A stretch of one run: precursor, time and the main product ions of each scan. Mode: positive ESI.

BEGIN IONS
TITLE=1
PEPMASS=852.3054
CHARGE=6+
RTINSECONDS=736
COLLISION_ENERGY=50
800.960 76
2723.644 100
END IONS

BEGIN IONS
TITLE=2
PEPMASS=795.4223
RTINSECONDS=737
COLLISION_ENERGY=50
92.581 96
94.413 92
220.354 100
237.987 95
414.946 90
479.469 94
END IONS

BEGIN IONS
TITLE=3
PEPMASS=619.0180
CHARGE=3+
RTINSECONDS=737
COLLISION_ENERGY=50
297.578 96
300.559 100
END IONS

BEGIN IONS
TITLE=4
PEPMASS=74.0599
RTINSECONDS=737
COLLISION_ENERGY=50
46.065 100
74.060 7
END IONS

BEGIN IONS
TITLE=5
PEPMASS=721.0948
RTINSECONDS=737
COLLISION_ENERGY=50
84.081 100
110.071 99
290.956 79
404.988 94
695.355 73
END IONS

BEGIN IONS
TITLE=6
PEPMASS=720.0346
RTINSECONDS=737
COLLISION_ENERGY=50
94.887 48
117.965 29
289.958 59
403.989 100
483.958 82
496.803 35
END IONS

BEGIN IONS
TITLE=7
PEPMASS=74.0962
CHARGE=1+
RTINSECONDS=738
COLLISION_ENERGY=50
46.065 11
74.096 100
END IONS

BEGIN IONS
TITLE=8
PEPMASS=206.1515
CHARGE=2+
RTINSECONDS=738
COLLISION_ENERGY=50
54.111 7
58.065 29
70.065 14
84.081 29
87.945 8
90.386 8
104.830 8
131.884 9
132.141 8
173.752 8
188.199 8
206.152 100
241.155 14
END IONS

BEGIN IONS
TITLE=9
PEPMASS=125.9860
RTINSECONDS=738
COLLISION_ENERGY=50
42.910 32
67.020 29
84.960 43
108.045 100
END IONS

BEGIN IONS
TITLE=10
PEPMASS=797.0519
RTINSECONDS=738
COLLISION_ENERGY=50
502.482 100
END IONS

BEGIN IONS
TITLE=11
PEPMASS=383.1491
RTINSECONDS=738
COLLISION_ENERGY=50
61.621 51
75.814 50
78.430 58
88.920 47
124.363 68
127.033 100
END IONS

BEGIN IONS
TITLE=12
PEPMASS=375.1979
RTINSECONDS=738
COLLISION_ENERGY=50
70.065 61
111.871 36
128.124 36
350.947 45
375.199 100
END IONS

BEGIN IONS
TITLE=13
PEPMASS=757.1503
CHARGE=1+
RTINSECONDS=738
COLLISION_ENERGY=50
84.081 74
86.096 41
110.071 100
120.081 42
129.102 53
270.239 34
332.290 37
END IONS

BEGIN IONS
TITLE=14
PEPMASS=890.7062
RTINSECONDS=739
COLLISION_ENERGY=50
749.442 100
END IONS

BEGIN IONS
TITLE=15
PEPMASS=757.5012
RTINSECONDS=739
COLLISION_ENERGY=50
84.081 50
86.096 59
110.072 100
129.102 38
327.244 27
END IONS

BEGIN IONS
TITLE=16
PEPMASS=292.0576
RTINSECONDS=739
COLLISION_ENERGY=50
57.886 14
68.513 14
80.049 100
97.029 43
106.726 15
137.689 13
176.533 14
END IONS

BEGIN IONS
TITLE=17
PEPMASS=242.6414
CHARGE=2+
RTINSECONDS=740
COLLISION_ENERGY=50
58.065 70
67.054 23
74.024 16
84.081 100
88.039 59
98.078 14
128.107 11
134.045 14
153.612 32
185.129 19
195.150 13
197.645 11
233.637 8
240.170 53
242.642 20
306.216 32
351.239 19
369.248 17
END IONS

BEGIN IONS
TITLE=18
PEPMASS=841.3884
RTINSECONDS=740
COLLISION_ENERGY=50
567.505 100
END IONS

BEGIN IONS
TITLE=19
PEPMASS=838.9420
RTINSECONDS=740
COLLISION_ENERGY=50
113.436 90
119.180 78
228.415 100
END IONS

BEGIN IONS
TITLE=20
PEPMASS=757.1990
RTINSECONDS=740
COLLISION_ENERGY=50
84.081 76
86.097 59
110.071 100
120.081 35
214.833 26
333.397 31
END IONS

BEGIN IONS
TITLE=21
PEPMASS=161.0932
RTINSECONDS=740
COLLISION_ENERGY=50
47.228 28
52.917 24
56.502 27
66.863 29
102.767 27
109.423 26
114.085 100
115.088 42
END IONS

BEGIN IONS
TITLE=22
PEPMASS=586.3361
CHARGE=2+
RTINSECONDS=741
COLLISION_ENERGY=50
129.102 100
169.098 42
185.165 81
285.744 29
288.162 31
436.746 36
1001.678 32
END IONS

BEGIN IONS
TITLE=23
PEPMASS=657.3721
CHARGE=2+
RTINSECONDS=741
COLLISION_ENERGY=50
185.165 100
277.132 59
485.002 53
602.457 54
925.545 62
966.260 53
977.754 57
END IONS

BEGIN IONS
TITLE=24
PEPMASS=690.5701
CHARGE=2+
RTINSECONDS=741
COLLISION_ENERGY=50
165.150 68
228.428 100
END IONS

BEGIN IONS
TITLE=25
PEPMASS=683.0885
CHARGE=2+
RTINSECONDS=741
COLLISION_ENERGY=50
151.713 82
174.428 81
228.423 100
256.888 82
275.779 78
305.748 80
310.909 84
510.185 81
526.473 90
610.037 86
659.146 83
698.999 85
750.003 80
755.897 80
771.911 84
813.928 80
1118.450 95
1250.643 83
END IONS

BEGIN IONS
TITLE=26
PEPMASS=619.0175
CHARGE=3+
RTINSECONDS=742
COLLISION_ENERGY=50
196.228 85
202.382 100
209.884 100
END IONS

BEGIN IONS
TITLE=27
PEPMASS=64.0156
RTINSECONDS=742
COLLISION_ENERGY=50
40.663 86
40.958 87
41.837 94
45.496 99
48.433 93
49.561 86
49.895 98
50.051 88
50.355 87
51.562 100
51.868 88
53.827 87
54.023 95
54.108 90
56.382 97
57.166 99
59.257 96
59.387 93
END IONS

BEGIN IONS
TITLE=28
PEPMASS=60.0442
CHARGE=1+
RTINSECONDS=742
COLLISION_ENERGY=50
42.034 2
43.018 34
43.664 1
60.044 100
END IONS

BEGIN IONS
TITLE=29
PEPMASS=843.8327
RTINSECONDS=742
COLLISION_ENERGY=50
101.859 34
110.071 100
120.081 35
127.149 33
228.230 34
655.914 30
809.852 35
END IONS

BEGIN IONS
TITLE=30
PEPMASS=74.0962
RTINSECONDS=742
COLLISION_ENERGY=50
46.065 11
74.096 100
END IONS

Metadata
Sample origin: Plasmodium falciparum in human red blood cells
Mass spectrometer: Thermo Orbitrap Exploris 240
Material: red blood cells
Strain: PfD7-GFP
Dose: 41 µM
Time: 8 h
Health: infected
This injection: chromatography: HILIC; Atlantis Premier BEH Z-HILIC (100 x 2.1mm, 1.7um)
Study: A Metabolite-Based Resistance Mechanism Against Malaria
